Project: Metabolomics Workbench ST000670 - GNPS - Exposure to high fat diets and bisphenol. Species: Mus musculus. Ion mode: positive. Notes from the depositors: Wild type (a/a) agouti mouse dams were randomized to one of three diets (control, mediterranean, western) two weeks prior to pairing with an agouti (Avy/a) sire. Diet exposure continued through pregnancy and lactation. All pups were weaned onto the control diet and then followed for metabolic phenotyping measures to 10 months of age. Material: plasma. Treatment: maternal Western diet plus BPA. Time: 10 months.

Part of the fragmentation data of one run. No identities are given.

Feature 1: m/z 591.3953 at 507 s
591.3960[1000]
535.3314[14]
533.3436[14]
531.5304[37]
531.4702[123]
531.4097[32]
508.5695[31]
508.5423[128]
475.3999[22]
441.2872[28]
385.2236[17]
347.1771[39]
291.1145[19]
260.1722[17]
259.1737[13]
222.1173[12]
221.1174[12]
166.0584[15]

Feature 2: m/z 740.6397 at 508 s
740.6394[1000]
591.4595[38]
591.3976[854]
551.5043[239]
535.3373[27]
531.4617[46]
508.5396[47]
495.4006[18]
467.3727[625]
453.3596[22]
385.2314[17]
370.3565[28]
369.3458[21]
350.3372[22]
291.1112[18]
235.0483[18]
59.0620[18]

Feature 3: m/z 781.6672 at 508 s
781.6647[675]
740.6404[1000]
740.5641[149]
740.5320[71]
740.4641[37]
722.5069[77]
722.4837[66]
721.5828[70]
599.5071[31]
598.5641[31]
598.4936[51]
591.4883[34]
591.3943[219]
551.5063[299]
467.3736[646]
369.3441[32]
184.0741[55]
59.0622[85]

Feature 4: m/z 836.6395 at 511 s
836.6324[1000]
802.6710[761]
777.5980[33]
706.6835[56]
695.6336[93]
184.0728[180]

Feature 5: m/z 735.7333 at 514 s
735.7314[152]
722.6108[327]
722.4705[23]
687.5741[116]
680.6728[49]
680.5986[23]
670.6088[156]
663.4557[28]
648.6333[23]
630.6165[37]
604.5007[28]
369.3525[1000]
319.2269[69]
301.2169[41]
259.2440[26]
161.1329[31]
147.1160[24]
88.1133[49]

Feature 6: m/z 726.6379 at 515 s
726.6373[1000]
709.6278[8]
708.5698[9]
667.5014[8]
534.5739[15]
534.5262[154]
517.4579[8]
517.4072[17]
516.5196[40]
425.3479[7]
372.3627[11]
370.3557[17]
369.3515[113]
359.2187[47]
335.1217[11]
295.2250[9]
264.2677[12]
102.1284[8]

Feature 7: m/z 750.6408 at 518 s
750.6396[481]
739.6339[343]
739.5746[148]
739.5172[22]
703.5634[1000]
698.6155[31]
698.5923[78]
698.5475[31]
663.5833[28]
579.5377[54]
369.3521[167]
335.2183[59]
310.3211[29]
88.1129[45]

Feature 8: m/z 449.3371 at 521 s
449.3375[624]
436.3418[344]
413.2645[377]
413.2390[21]
391.2844[292]
383.3235[23]
149.0229[135]
59.0615[1000]

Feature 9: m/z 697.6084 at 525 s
697.6092[1000]
680.5660[80]
668.6548[469]
661.6081[32]
661.5361[951]
656.1655[90]
650.6422[247]
645.4417[250]
632.6402[38]
618.6205[30]
489.3957[37]
370.3552[407]
369.3500[288]
318.3009[36]
312.2240[35]
311.2188[31]
161.1315[31]
59.0620[343]

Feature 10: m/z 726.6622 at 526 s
724.5323[58]
724.3166[52]
723.7402[189]
723.6082[449]
723.5341[274]
706.5864[44]
688.5827[60]
688.5603[39]
670.5552[43]
618.6166[47]
370.3543[1000]
369.3509[877]
359.2218[41]
358.2064[83]
357.2038[128]
355.1870[40]
147.1157[35]
88.1122[402]

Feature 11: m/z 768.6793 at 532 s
768.6738[1000]
761.5983[828]
737.6228[48]
579.5343[182]
495.4063[166]
467.3748[241]
389.3029[37]
282.2794[42]
184.0732[77]
88.1128[43]

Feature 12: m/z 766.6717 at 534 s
766.6703[953]
725.5522[36]
720.5952[188]
720.5521[69]
703.5689[141]
701.5508[165]
685.5655[21]
619.1903[24]
579.5375[125]
369.3518[1000]
335.2231[58]
317.2106[22]
184.0742[27]
161.1324[23]
88.1122[129]

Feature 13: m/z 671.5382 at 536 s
671.5361[1000]
650.6436[111]
632.6330[873]
614.6235[96]
602.6241[34]
482.4271[39]
303.1921[47]
285.1826[29]
282.2785[74]
264.2682[551]
252.2670[42]

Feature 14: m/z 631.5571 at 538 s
631.5613[1000]
492.4072[139]
492.3466[15]
492.2997[28]
475.2959[41]
419.2451[20]
419.2339[36]
369.3509[393]
363.1684[72]
307.1061[35]
273.2569[15]
264.2677[17]
263.2049[31]
251.0477[20]
189.1626[17]
161.1331[24]
147.1180[18]
135.1160[17]

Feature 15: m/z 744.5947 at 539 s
744.5903[159]
727.5663[23]
727.5338[21]
708.6968[1000]
708.6122[182]
708.4983[21]
672.6281[357]
632.6312[54]
603.5405[43]
575.5038[30]
435.3472[30]
411.3495[25]
409.3327[45]
369.3496[74]
197.0800[48]
88.1114[20]

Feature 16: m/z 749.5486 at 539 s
749.5503[1000]
744.6838[167]
744.5876[482]
744.5353[63]
727.5622[121]
709.3784[89]
708.6943[900]
708.6192[114]
708.5811[86]
672.6292[278]
650.6444[71]
632.6363[445]
616.1724[83]
603.5339[76]
370.3540[165]
369.3532[336]
264.2689[85]
197.0790[77]

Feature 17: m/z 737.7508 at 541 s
737.7501[1000]
720.5875[63]
720.5240[61]
670.5982[630]
670.5265[322]
650.6400[72]
632.6359[399]
579.5397[84]
537.4830[64]
509.4571[291]
481.4265[434]
453.3919[59]
411.3509[52]
397.3304[51]
383.3164[170]
355.2828[119]
264.2705[57]
88.1125[336]

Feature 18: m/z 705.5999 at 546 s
705.5900[411]
701.5491[1000]
696.6902[22]
696.5848[69]
383.3284[34]
369.3501[102]
333.2033[94]
59.0623[65]

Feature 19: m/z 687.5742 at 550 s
687.5714[164]
383.3311[1000]
369.3520[22]

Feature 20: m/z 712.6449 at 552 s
712.6460[639]
710.3058[24]
695.5809[404]
689.5679[1000]
686.6396[194]
684.6135[72]
580.5345[380]
523.4705[23]
495.4483[25]
433.3226[28]
370.3514[43]
369.3533[201]
344.2284[73]
343.2249[105]
327.2333[49]
326.2152[23]
325.2132[54]
203.1791[22]

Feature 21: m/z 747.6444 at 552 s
747.6414[596]
735.6430[127]
735.5693[1000]
734.6496[89]
734.5699[29]
725.6462[34]
712.5723[81]
617.1814[27]
370.3584[43]
369.3496[69]
367.2247[78]
349.2144[25]
184.0709[30]
59.0622[142]

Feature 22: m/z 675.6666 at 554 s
675.6674[186]
658.6389[28]
640.6293[1000]
616.1763[21]
360.3528[577]

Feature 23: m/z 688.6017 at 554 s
680.6230[1000]
671.5785[32]
369.3522[143]

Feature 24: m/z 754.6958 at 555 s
754.6917[797]
688.6594[180]
688.5923[797]
688.5260[196]
680.6218[939]
671.5766[344]
503.3192[32]
384.3304[65]
383.3365[38]
369.3513[1000]
365.1356[36]
319.2203[28]
303.2306[47]
287.2704[36]
184.0704[44]
161.1312[35]
147.1178[29]
88.1124[194]

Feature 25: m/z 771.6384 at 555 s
754.7318[192]
754.6877[1000]
754.6460[432]
754.5789[359]
754.5428[385]
754.5170[359]
711.5621[876]
680.6213[523]
671.5883[198]
640.6363[516]
612.8835[208]
611.8733[358]
610.8771[419]
449.2950[162]
431.2867[349]
388.2381[196]
370.2264[198]
369.3506[460]

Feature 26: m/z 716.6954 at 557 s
716.6913[559]
711.5677[1000]
703.6992[30]
343.2242[67]
59.0623[256]

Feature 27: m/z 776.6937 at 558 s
776.6857[205]
716.6933[1000]
716.5791[32]
716.4860[25]
711.5676[495]
703.7177[23]
675.6605[23]
640.6272[136]
369.3508[31]
184.0721[33]
88.1125[54]

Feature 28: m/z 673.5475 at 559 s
664.6501[1000]
664.4617[27]
638.6194[126]
384.3369[34]
371.3586[22]
370.3555[50]
369.3524[152]
358.3400[28]

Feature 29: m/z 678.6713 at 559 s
678.6743[83]
660.6648[27]
643.6406[745]
642.6373[57]
641.6332[1000]
363.3618[26]
362.3589[50]
361.3563[192]
360.3524[154]

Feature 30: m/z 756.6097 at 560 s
756.6100[1000]
708.6339[34]
708.5162[17]
706.6179[18]
696.5886[236]
681.6252[36]
673.5749[20]
671.5813[16]
415.3014[18]
397.2960[16]
373.2636[60]
371.3590[17]
370.3570[20]
369.3517[85]
368.3389[17]
367.3375[37]
355.2531[128]
184.0732[29]

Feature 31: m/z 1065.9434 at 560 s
1065.9430[173]
1048.8711[31]
756.6115[515]
696.5875[186]
675.6689[211]
658.6349[20]
641.5884[23]
640.6311[544]
392.2888[21]
391.2856[1000]
373.2637[56]
360.3538[42]
355.2518[68]
279.1589[63]
261.1473[22]
167.0346[42]
149.0232[107]

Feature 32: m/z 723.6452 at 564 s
723.6393[1000]
706.5561[6]
706.4958[21]
665.6553[16]
664.6458[7]
663.4547[71]
660.6677[18]
636.6604[18]
608.5688[29]
607.3937[14]
551.3290[11]
495.2712[10]
384.3697[6]
371.3566[12]
370.3532[20]
369.3531[13]
88.1127[22]
59.0623[116]

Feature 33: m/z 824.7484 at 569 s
824.7460[617]
806.7415[1000]
806.5690[65]
765.5847[55]
764.5591[53]
732.7037[44]
732.6298[389]
732.5498[56]
687.5709[42]
551.5038[56]
537.4929[23]
520.5099[133]
502.4993[224]
369.3513[166]
319.2265[39]
264.2683[289]
184.0724[167]

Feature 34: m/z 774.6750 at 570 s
774.6742[1000]
772.1756[7]
756.5609[8]
745.6240[202]
715.4621[6]
369.3533[6]
184.0729[22]
88.1124[141]

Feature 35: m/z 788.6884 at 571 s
788.6806[1000]
774.6751[568]
770.7350[25]
601.5201[138]
575.5038[84]
491.4103[80]
489.3948[67]
185.0758[59]
184.0726[859]
102.1279[96]

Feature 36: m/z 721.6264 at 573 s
721.6246[301]
712.6436[682]
712.5773[66]
551.5035[761]
523.4703[77]
495.4353[39]
467.4093[53]
439.3781[1000]
411.3477[85]
239.2385[20]
59.0616[41]

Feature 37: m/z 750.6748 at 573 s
750.6770[1000]
721.6263[651]
721.5349[25]
721.4749[143]
721.4496[36]
712.6484[516]
712.5728[56]
661.4481[15]
551.5009[485]
523.4672[34]
495.4417[21]
467.4159[19]
451.2220[37]
439.3784[543]
411.3430[64]
88.1126[270]

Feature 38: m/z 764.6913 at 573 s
764.6827[454]
750.6805[1000]
750.6052[40]
750.5609[335]
721.6270[335]
721.4808[122]
712.6425[280]
712.5752[37]
617.1826[102]
616.1860[44]
579.5386[160]
551.5073[240]
523.4642[29]
493.4277[48]
465.3844[32]
439.3767[205]
184.0744[41]
102.1289[112]

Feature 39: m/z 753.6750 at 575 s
753.6756[151]
740.6746[321]
740.6316[24]
740.5977[71]
740.5613[30]
740.4882[23]
717.6964[22]
717.6008[1000]
616.1723[62]
532.4042[32]
478.3885[73]
439.3748[23]
88.1105[27]
59.0634[56]

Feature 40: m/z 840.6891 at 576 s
840.7009[1000]
823.6875[41]
805.6636[24]
795.6385[545]
782.5718[57]
762.6021[306]
760.5847[269]
717.5940[30]
616.1830[58]
601.5027[29]
599.5045[134]
597.4867[36]
571.4812[20]
543.4424[95]
541.4302[20]
519.4384[24]
197.0801[93]
184.0715[55]

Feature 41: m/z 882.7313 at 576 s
882.7310[285]
865.6619[32]
840.7018[1000]
840.6271[78]
840.5648[85]
822.5405[31]
795.6316[461]
782.5703[87]
762.6431[30]
762.5870[201]
760.5923[235]
599.5028[251]
597.4800[29]
543.4417[132]
519.4366[50]
337.2727[50]
184.0718[43]
88.1118[53]

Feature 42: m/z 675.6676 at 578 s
675.6686[24]
640.6301[199]
616.4943[22]
616.1767[1000]
557.1642[105]
492.4036[36]
475.4176[26]

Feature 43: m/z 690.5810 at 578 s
690.5796[74]
676.2355[63]
675.6683[25]
675.4999[110]
640.6319[379]
616.5391[28]
616.1753[1000]
557.1684[119]
370.3616[25]
369.3544[45]
360.3488[68]

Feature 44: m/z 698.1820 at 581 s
698.1818[304]
694.5477[178]
663.6260[75]
656.1680[630]
626.1606[24]
612.1886[23]
594.1708[49]
579.5343[1000]
579.1567[34]
521.1382[77]
383.3303[21]

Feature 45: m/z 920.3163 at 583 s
920.3116[102]
895.6771[1000]
790.6866[29]
790.6285[23]
603.5353[37]
239.0926[21]

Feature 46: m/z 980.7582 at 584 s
980.7577[336]
963.7295[1000]
920.8167[35]
920.7602[142]
920.6803[36]
920.3073[79]
895.7341[61]
895.6788[141]
655.4959[116]
603.5356[21]
291.2315[96]

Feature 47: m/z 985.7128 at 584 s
985.7128[1000]
981.2875[37]
980.8198[29]
980.7574[212]
980.6386[23]
963.7297[852]
945.7205[23]
920.7469[38]
920.3234[21]
895.7346[19]
895.6890[56]
677.4745[35]
655.4944[129]
347.2560[22]
291.2317[75]

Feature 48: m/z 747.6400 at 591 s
747.6389[1000]
734.6978[26]
734.6444[314]
734.5825[42]
734.5613[76]
711.6658[22]
711.6303[25]
711.5668[728]
478.3880[49]
429.3782[16]
369.3517[58]
343.2234[61]
184.0718[33]
59.0617[108]

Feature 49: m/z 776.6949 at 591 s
776.6877[348]
747.6412[1000]
747.5178[36]
746.6350[38]
734.6414[184]
734.5710[67]
716.4744[20]
711.5693[400]
616.1806[28]
88.1120[117]

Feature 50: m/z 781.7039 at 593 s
781.7018[756]
768.7039[1000]
768.5911[143]
766.6960[914]
766.5680[224]
745.6320[929]
579.5246[147]
577.5170[218]
549.4904[186]
523.4786[140]
521.4557[348]
509.4668[84]
495.4425[199]
493.4244[296]
467.4125[259]
369.3536[87]
184.0729[97]
59.0623[224]

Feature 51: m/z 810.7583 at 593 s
810.7582[117]
808.0292[22]
792.7097[1000]
792.6194[23]
751.5167[25]
745.6284[20]
603.5355[36]
575.5049[210]
549.4884[102]
547.4733[326]
521.4569[373]
519.4404[277]
495.4428[210]
493.4263[126]
184.0724[504]
88.1118[43]

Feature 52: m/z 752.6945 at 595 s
752.6904[379]
682.6104[497]
665.5897[44]
563.4962[32]
492.4179[78]
467.4098[33]
385.3488[140]
369.3517[1000]
367.3391[269]
297.2430[54]
279.2299[37]
259.2434[38]
257.2241[33]
243.2088[66]
189.1600[29]
175.1457[28]
161.1339[51]
88.1124[108]

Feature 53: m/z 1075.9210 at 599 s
1075.9166[564]
985.7974[1000]
985.6934[20]
949.7294[123]
184.0725[104]

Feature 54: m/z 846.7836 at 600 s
829.7228[636]
754.6946[239]
684.6279[100]
601.5117[531]
600.5087[351]
599.5048[89]
593.5521[93]
577.5115[110]
576.5065[85]
575.4965[722]
574.4921[577]
573.4865[265]
572.4772[88]
551.4988[74]
549.4807[1000]
548.4768[986]
547.4731[353]
369.3522[85]

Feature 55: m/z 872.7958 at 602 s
869.9790[38]
855.7371[659]
837.7286[52]
832.7411[105]
832.5880[34]
603.5251[50]
602.5208[36]
601.5118[674]
600.5082[560]
599.5021[168]
598.4921[36]
577.5101[72]
576.5068[81]
575.4957[1000]
574.4928[936]
573.4871[372]
572.4774[56]
561.4886[35]

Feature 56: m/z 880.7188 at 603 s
880.7206[601]
872.7621[1000]
863.6954[129]
855.7354[285]
837.7246[33]
603.5259[35]
602.5251[30]
601.5111[463]
600.5091[363]
599.5030[141]
598.4877[37]
577.5117[52]
576.5048[64]
575.4960[731]
574.4916[666]
573.4883[238]
572.4709[27]
197.0802[201]

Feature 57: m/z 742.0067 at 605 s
742.0099[1000]
659.9298[116]
577.8528[284]
576.8426[23]
468.4225[6]

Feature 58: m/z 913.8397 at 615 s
898.7846[28]
881.7584[128]
863.7497[27]
603.5328[25]
601.5184[1000]
599.5032[637]
337.2747[21]
265.2521[20]
263.2367[36]
59.0624[149]

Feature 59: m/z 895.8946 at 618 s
893.7012[246]
877.7287[1000]
623.5027[58]
597.4894[24]
575.5022[70]
551.5037[88]
549.4911[21]

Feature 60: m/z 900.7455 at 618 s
897.9056[62]
883.7676[821]
882.7625[34]
865.7579[71]
627.5282[50]
626.5235[35]
605.5419[71]
604.5398[70]
603.5264[991]
602.5228[1000]
601.5135[937]
600.5085[691]
599.5046[212]
577.5114[47]
576.5081[53]
575.5035[25]
264.2408[24]
263.2371[32]
